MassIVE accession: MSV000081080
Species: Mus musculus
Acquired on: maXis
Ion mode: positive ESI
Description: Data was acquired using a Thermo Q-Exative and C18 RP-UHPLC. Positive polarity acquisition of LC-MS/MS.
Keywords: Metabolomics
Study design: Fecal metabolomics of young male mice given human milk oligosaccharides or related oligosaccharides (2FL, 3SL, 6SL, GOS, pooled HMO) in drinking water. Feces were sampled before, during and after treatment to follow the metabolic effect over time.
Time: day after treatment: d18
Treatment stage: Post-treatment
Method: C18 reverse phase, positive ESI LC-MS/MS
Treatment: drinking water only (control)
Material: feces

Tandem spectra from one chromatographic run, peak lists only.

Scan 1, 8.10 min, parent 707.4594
**w, 0-4%** 704.449 703.441 695.416 679.460 678.963 671.431 637.372 447.294 427.192 393.159 347.164 319.178 207.126 157.122 117.090 108.087 104.042 101.094 87.048
**m, 4-15%** 705.453 678.461
**vs, 50-100%** 707.459

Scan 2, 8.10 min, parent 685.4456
**w, 0-4%** 683.510 683.466 656.946 651.392 459.250 419.228 389.252 331.210 325.214 293.210 291.213 255.156 233.177 215.143 175.137 157.122 145.104 117.093 108.085 87.045
**m, 4-15%** 656.446
**vs, 50-100%** 685.445

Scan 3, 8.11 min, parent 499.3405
**m, 4-15%** 495.242 481.265 440.738 367.218 301.138 297.093 248.143 234.142 232.129 190.088 171.118 169.044 81.033
**s, 15-50%** 497.366 337.207 325.222 307.207 277.143 217.079 187.151 147.080
**vs, 50-100%** 499.340

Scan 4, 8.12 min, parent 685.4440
**w, 0-4%** 683.432 657.443 657.027 656.936 651.392 630.728 593.349 408.273 401.204 389.250 361.184 325.217 310.151 226.953 175.131 163.093 157.121 147.064 117.090 99.083
**m, 4-15%** 656.443
**vs, 50-100%** 685.444

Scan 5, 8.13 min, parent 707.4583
**w, 0-4%** 705.453 704.551 704.457 690.097 679.454 678.975 678.452 634.613 551.332 521.290 505.341 365.144 325.210 289.129 284.160 273.186 265.195 233.171 117.089 108.085 103.043
**vs, 50-100%** 707.456

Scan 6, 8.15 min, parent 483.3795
**m, 4-15%** 481.327 481.258 480.354 434.253 410.864 407.458 369.198 327.228 321.276 314.172 303.118 291.112 215.106 202.064 187.040 137.094 120.090 117.072 90.979
**s, 15-50%** 481.364 453.373
**vs, 50-100%** 483.380

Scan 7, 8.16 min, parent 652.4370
**s, 15-50%** 650.484 619.909 619.401 612.901 608.368 607.361 596.396 596.058 527.335 492.283 491.283 447.297 431.218 389.247 376.214 375.195 325.211 115.075
**vs, 50-100%** 549.318 433.238 117.089 103.038

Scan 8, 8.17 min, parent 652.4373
**s, 15-50%** 608.416 608.370 563.369 551.314 491.284 477.289 389.242 376.203 373.228 317.165 299.145 277.159 273.163 237.146 151.110 87.044
**vs, 50-100%** 607.363 549.322 433.242 375.196 161.082 103.040

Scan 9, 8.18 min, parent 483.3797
**m, 4-15%** 477.259 446.241 394.817 373.229 360.848 357.198 346.137 337.200 295.196 271.185 270.926 229.239 225.166 225.131 214.122 144.065 139.112 109.068
**s, 15-50%** 481.368 481.330 359.015
**vs, 50-100%** 483.379

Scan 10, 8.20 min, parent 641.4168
**w, 0-4%** 619.425 613.418 612.914 605.407 583.887 583.401 581.760 581.382 535.433 447.254 411.751 361.214 331.168 318.195 305.160 188.103 158.132 146.098 130.091 115.075
**m, 4-15%** 612.410
**vs, 50-100%** 641.416

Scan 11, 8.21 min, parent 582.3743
**m, 4-15%** 563.323 527.715 505.336 373.252 365.204 340.696 330.913 280.216 266.164 201.099 197.113 115.072 99.085
**s, 15-50%** 580.347 579.348 403.234 389.252 327.220 313.202 302.147 242.923
**vs, 50-100%** 582.378

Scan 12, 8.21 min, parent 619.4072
**s, 15-50%** 584.393 583.982 583.903 559.013 558.012 478.990 477.991 475.990 415.973 353.969 343.212 337.235 331.953 321.209 289.943 274.931 187.997 166.133 87.047
**vs, 50-100%** 619.402 583.392 540.008

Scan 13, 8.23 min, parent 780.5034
**w, 0-4%** 751.998 684.962 677.061 551.290 493.254 479.254 442.792 391.203 377.173 337.226 283.172 233.184 233.056 217.082 166.100 158.968 157.124 131.068 117.091
**m, 4-15%** 175.131 115.072
**vs, 50-100%** 780.503

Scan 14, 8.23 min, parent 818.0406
**w, 0-4%** 816.509 815.808 810.810 688.113 663.755 600.386 515.818 510.310 505.231 451.258 177.172 165.084 155.103 137.108 117.093
**m, 4-15%** 814.504 741.454 728.489 233.179 133.087 108.086
**vs, 50-100%** 818.039

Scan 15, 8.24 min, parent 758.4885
**w, 0-4%** 730.488 729.978 681.397 595.360 234.168 216.175 186.122 166.095 157.120 147.100 137.101 133.104 114.042 109.079 108.089 99.087 87.048
**m, 4-15%** 755.462 729.503 175.133 117.091
**vs, 50-100%** 758.490

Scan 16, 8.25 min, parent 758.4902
**w, 0-4%** 755.448 730.487 729.477 707.482 674.415 629.340 584.914 520.306 508.278 507.278 405.215 355.240 335.156 333.154 297.160 282.978 235.118 186.122 146.060 133.101 101.076
**vs, 50-100%** 758.490

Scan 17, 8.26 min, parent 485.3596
**w, 0-4%** 474.029 404.818 391.310 345.265 311.289 311.156 299.974 243.064 240.915 239.224 239.061 229.245 193.112 166.082 158.961 151.078 142.939 129.118 90.981 87.046
**m, 4-15%** 483.378
**vs, 50-100%** 485.359

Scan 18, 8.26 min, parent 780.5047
**w, 0-4%** 761.570 751.982 744.511 699.055 697.434 535.718 448.293 447.291 407.221 389.249 319.178 313.198 186.120 173.804 167.124 165.102 116.079 80.055
**m, 4-15%** 751.503 325.212 87.044
**vs, 50-100%** 780.501

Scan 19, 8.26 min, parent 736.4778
**w, 0-4%** 734.295 708.471 707.968 696.423 621.410 580.337 447.293 405.213 389.248 373.226 313.200 233.202 233.173 175.132 157.118 117.090 115.076 113.061 108.086 89.064
**m, 4-15%** 707.469
**vs, 50-100%** 736.476

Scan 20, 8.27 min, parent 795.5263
**w, 0-4%** 792.529 791.989 791.484 758.511 723.341 697.418 654.381 652.099 639.394 629.105 564.423 563.379 485.358 389.246 318.280 233.171 215.140 195.114 186.120 137.108 117.089
**vs, 50-100%** 795.525

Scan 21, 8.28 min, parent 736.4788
**w, 0-4%** 733.455 713.466 708.974 708.468 707.972 707.471 609.380 579.344 447.759 447.295 423.268 406.218 347.168 331.211 303.148 175.136 157.122 146.094 121.105 108.086 87.042
**vs, 50-100%** 736.477

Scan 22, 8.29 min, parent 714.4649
**w, 0-4%** 711.489 686.461 685.959 685.456 678.448 648.880 478.268 447.286 445.274 419.221 389.246 361.188 313.194 303.135 233.176 175.131 140.111 117.090 108.088 101.100 87.043
**vs, 50-100%** 714.465

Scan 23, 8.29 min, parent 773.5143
**w, 0-4%** 771.493 770.982 769.990 767.568 744.442 737.473 736.456 537.341 461.270 417.716 389.250 313.208 177.114 175.133 137.105 108.089 99.083
**m, 4-15%** 770.491 736.487 505.327 117.093
**vs, 50-100%** 773.515

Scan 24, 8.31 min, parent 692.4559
**w, 0-4%** 684.910 682.035 663.950 663.454 656.444 648.467 638.423 635.100 611.597 506.334 375.201 317.163 315.694 233.176 175.132 157.123 137.104 131.082 117.093 108.088 90.985
**vs, 50-100%** 692.454

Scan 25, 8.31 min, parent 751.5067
**w, 0-4%** 749.485 749.471 749.150 748.966 748.458 747.962 725.480 622.148 609.393 493.297 437.199 371.253 313.208 233.178 186.119 175.134 157.122 151.085 131.076 117.091
**m, 4-15%** 714.966
**vs, 50-100%** 751.504

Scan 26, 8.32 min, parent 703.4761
**s, 15-50%** 660.291 594.367 401.216 389.251 346.721 313.198 285.132 175.138 158.968 147.067 117.090
**vs, 50-100%** 700.443 651.395 593.351 535.311 477.269 419.229 343.177 205.104 157.122 115.077 103.039

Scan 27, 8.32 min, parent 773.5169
**w, 0-4%** 771.516 766.520 766.151 736.993 736.501 736.466 728.471 566.899 455.764 448.275 439.321 430.264 420.832 328.049 244.161 226.956 215.149 155.101 133.080 117.093
**m, 4-15%** 770.509
**vs, 50-100%** 773.517

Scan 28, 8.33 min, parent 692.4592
**w, 0-4%** 686.147 664.968 663.970 631.079 550.342 549.314 491.292 473.276 447.298 433.241 390.271 375.204 317.166 313.202 175.137 157.128 117.094 115.077 108.087 87.045
**m, 4-15%** 663.457
**vs, 50-100%** 692.459

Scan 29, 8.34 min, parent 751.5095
**w, 0-4%** 749.520 748.480 715.468 714.969 708.817 616.882 593.337 551.350 546.295 361.215 359.178 331.223 233.183 183.106 157.106 156.190 151.092 133.083 115.075 108.086
**m, 4-15%** 747.974
**vs, 50-100%** 751.508

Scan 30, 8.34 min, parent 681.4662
**s, 15-50%** 678.961 666.418 663.399 620.425 612.438 608.376 550.337 547.333 492.290 434.250 371.244 299.144 175.135 117.093 108.088
**vs, 50-100%** 665.416 607.376 549.333 491.289 433.245 375.201 103.041

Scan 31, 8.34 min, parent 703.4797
**s, 15-50%** 670.446 594.364 593.363 536.323 505.349 419.231 389.258 347.212 343.177 327.230 313.199 240.932 226.955 205.110 133.089
**vs, 50-100%** 700.960 651.401 477.273 361.187 233.173 117.092 103.042

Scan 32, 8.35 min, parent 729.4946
**w, 0-4%** 727.499 696.439 692.962 692.436 681.446 637.386 623.412 505.335 447.290 392.241 391.228 367.273 233.178 220.124 157.127 133.094 117.091 99.084
**m, 4-15%** 726.463 692.474 306.282
**vs, 50-100%** 729.495

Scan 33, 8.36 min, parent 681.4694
**s, 15-50%** 679.798 679.436 648.442 608.380 607.376 605.353 550.341 492.291 491.291 447.300 434.248 389.256 176.137 175.134 161.079 115.078
**vs, 50-100%** 665.421 549.333 433.248 375.204 117.092 103.040

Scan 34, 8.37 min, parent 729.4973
**w, 0-4%** 727.474 727.440 725.968 723.695 705.494 693.964 692.466 669.448 669.105 663.452 660.311 659.295 577.366 391.245 389.259 375.206 373.239 306.279 267.197 133.085 87.058
**vs, 50-100%** 729.497

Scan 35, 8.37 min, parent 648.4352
**m, 4-15%** 646.090 645.415 613.876 590.770 586.732 579.381 520.348 519.349 507.323 386.072 351.259 337.274 301.213 285.168 222.031 131.075
**s, 15-50%** 646.481 645.478 613.427 612.929 612.423
**vs, 50-100%** 648.434

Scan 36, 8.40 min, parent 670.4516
**w, 0-4%** 668.430 667.509 643.456 642.958 505.313 459.308 447.267 446.292 389.225 373.233 371.250 332.178 331.181 327.237 291.165 117.093 115.077 108.091
**m, 4-15%** 642.448 641.952 641.452
**vs, 50-100%** 670.451

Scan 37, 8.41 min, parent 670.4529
**w, 0-4%** 668.413 667.420 643.458 642.940 642.447 635.448 621.393 610.766 448.280 447.266 389.253 389.226 331.212 255.160 191.132 177.121 117.092 115.077 99.083
**m, 4-15%** 641.953 641.449
**vs, 50-100%** 670.452

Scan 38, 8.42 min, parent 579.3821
**m, 4-15%** 577.385 577.041 576.701 521.369 505.353 478.343 447.298 404.250 375.220 331.212 327.227 301.149 215.153 195.096 117.093
**s, 15-50%** 579.377 520.358 519.356 477.345 460.338 301.218
**vs, 50-100%** 459.333

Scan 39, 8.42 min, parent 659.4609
**s, 15-50%** 657.536 656.451 520.338 507.323 429.302 429.253 390.232 377.221 371.213 349.177 309.188 175.104 157.129
**vs, 50-100%** 621.397 563.353 505.311 447.268 445.252 389.221 133.091 117.094 117.056

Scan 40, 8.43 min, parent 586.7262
**m, 4-15%** 584.714 583.851 578.890 571.443 532.370 532.033 532.001 505.343 453.250 405.248 401.272 384.845 361.680 331.225 310.126 268.207 218.942 191.036 157.103 144.080 117.099
**vs, 50-100%** 586.726

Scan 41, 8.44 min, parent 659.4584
**s, 15-50%** 622.396 621.395 583.387 564.357 561.330 477.321 448.264 389.259 371.213 331.177 321.248 313.172 233.174 175.137 175.099 157.123
**vs, 50-100%** 563.351 505.312 447.266 389.218 117.093 117.057

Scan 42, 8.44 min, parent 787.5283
**w, 0-4%** 759.033 758.516 739.467 711.452 682.409 679.466 565.342 556.852 449.237 447.297 391.199 333.204 315.148 233.177 232.070 216.126 143.075 117.095 108.088 103.043 101.096
**vs, 50-100%** 787.527

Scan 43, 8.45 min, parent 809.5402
**w, 0-4%** 807.580 807.561 806.757 781.038 772.551 700.948 668.399 523.318 479.371 446.280 317.152 313.201 238.135 233.178 186.127 157.126 133.086 117.094 100.960
**m, 4-15%** 389.252 175.136
**vs, 50-100%** 809.541

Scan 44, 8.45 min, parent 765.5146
**w, 0-4%** 762.826 762.512 755.502 737.621 737.008 736.527 730.500 726.118 637.383 521.306 505.336 485.364 447.297 255.171 231.089 176.138 175.142 108.086 87.048 81.076
**m, 4-15%** 117.095
**vs, 50-100%** 765.515

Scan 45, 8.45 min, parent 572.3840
**m, 4-15%** 570.566 509.305 505.831 487.337 447.303 437.242 394.218 349.292 301.237 301.213 275.127 271.181 259.092 205.095 144.081 133.093 83.091
**s, 15-50%** 569.546 301.141 175.133 147.117
**vs, 50-100%** 572.380

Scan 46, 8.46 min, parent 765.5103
**w, 0-4%** 755.473 744.464 737.000 736.511 696.428 695.422 521.309 463.261 447.303 435.262 405.216 389.256 347.180 331.222 313.204 233.180 175.135 157.105 117.092 108.086 103.041
**vs, 50-100%** 765.510

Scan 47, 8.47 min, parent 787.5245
**w, 0-4%** 779.461 759.024 751.513 740.477 739.457 739.438 726.629 653.437 479.293 464.914 447.293 429.279 389.259 371.252 177.114 175.137 166.095 117.089 115.080
**m, 4-15%** 758.532 186.129
**vs, 50-100%** 787.524

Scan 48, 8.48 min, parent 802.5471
**w, 0-4%** 800.051 799.518 799.017 769.522 765.522 516.296 505.344 390.255 377.186 331.213 327.231 221.132 175.136 122.072 117.094 109.103 108.089 99.082 87.046 79.065
**m, 4-15%** 389.252
**vs, 50-100%** 802.548

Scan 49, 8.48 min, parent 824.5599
**w, 0-4%** 822.035 821.610 821.511 820.999 816.404 783.691 780.850 772.561 754.511 711.490 637.425 581.357 498.261 492.209 453.197 439.321 430.767 427.210 396.097 389.263 117.100
**vs, 50-100%** 824.560

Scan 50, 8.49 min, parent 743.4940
**w, 0-4%** 741.468 737.510 717.481 714.992 714.492 709.444 653.412 651.390 593.355 477.268 447.298 389.258 363.236 361.188 175.132 168.109 159.141 157.123 117.091 108.088 99.082
**vs, 50-100%** 743.493

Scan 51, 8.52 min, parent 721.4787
**w, 0-4%** 693.983 693.471 692.974 692.478 679.474 665.422 664.102 607.374 491.284 448.299 434.242 433.243 406.347 376.202 375.203 317.157 175.136 157.122 117.091 108.088 103.041
**vs, 50-100%** 721.477

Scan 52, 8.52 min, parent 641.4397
**w, 0-4%** 639.468 639.269 621.659 620.743 581.716 581.061 580.720 563.380 505.338 447.294 441.266 429.288 389.257 373.244 371.239 354.200 331.211 329.192 327.233 313.200 115.078
**vs, 50-100%** 641.440

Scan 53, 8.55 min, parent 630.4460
**s, 15-50%** 622.416 621.417 606.058 561.361 506.336 487.328 448.301 429.284 390.261 371.241 327.225 291.214 233.172 166.091
**vs, 50-100%** 563.378 505.337 447.296 389.253 331.209 313.200 175.136 117.091

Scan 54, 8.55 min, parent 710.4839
**s, 15-50%** 708.478 666.425 665.416 649.420 608.382 433.244 317.157 313.202 299.146 233.176 186.126 177.111 175.133 157.127 157.100 103.038 87.047
**vs, 50-100%** 607.370 549.323 491.283 375.200 117.091

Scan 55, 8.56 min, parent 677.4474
**m, 4-15%** 675.482 674.773 674.439 642.947 642.440 642.022 611.424 447.289 373.223 367.718 337.223 331.253 272.150 158.093 133.085 131.069 117.092 116.069 108.090
**s, 15-50%** 641.942 641.435
**vs, 50-100%** 677.448

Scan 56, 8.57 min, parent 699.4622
**w, 0-4%** 671.468 671.391 670.962 663.942 663.445 640.421 639.771 639.427 632.419 389.248 389.215 331.176 233.176 221.138 197.114 186.130 177.114 175.131 117.093 108.084
**m, 4-15%** 670.456
**vs, 50-100%** 699.461

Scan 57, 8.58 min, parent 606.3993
**m, 4-15%** 604.054 603.710 597.349 585.856 551.374 540.305 499.304 493.269 462.790 389.249 346.195 327.232 313.199 252.152 217.089 198.997 173.085 157.124 117.094 80.057
**s, 15-50%** 133.086
**vs, 50-100%** 606.397

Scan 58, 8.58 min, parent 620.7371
**m, 4-15%** 618.421 618.118 618.034 617.430 571.856 571.346 561.709 541.012 476.000 455.995 413.984 393.972 267.938 125.993 122.066 117.092 115.078
**s, 15-50%** 558.015 540.008 477.990 447.290
**vs, 50-100%** 620.737

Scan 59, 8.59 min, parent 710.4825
**s, 15-50%** 420.273 361.227
**vs, 50-100%** 708.453 707.461 667.417 666.751 654.767 654.439 642.461 641.433 607.368 537.347 535.353 447.295 433.250 389.248 343.205 322.864 313.193 299.146 233.175 133.088

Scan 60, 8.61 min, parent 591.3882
**w, 0-4%** 589.420 588.721 588.611 550.332 527.335 491.322 448.305 447.757 407.192 389.247 388.207 175.133 117.088 102.070
**m, 4-15%** 589.716 589.372 585.889 553.328 393.211 331.215 313.196
**vs, 50-100%** 591.386

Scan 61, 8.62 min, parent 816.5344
**w, 0-4%** 812.871 788.040 787.521 781.020 778.471 681.405 506.333 447.303 391.194 389.251 373.185 371.241 333.156 308.680 233.178 175.132 157.126 144.076 123.076 108.087
**m, 4-15%** 117.093
**vs, 50-100%** 816.534

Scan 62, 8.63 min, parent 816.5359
**w, 0-4%** 813.507 804.149 788.527 788.035 787.527 715.001 681.415 579.344 563.342 507.272 449.298 449.251 390.266 333.150 233.178 216.115 175.131 157.104 117.092 108.088 81.076
**vs, 50-100%** 816.535

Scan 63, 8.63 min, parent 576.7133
**m, 4-15%** 574.679 574.357 574.028 546.180 523.307 505.330 450.288 447.289 422.268 421.243 407.228 393.207 389.249 363.174 327.221 302.221 301.134 175.131 117.093 115.079 87.044
**vs, 50-100%** 576.710
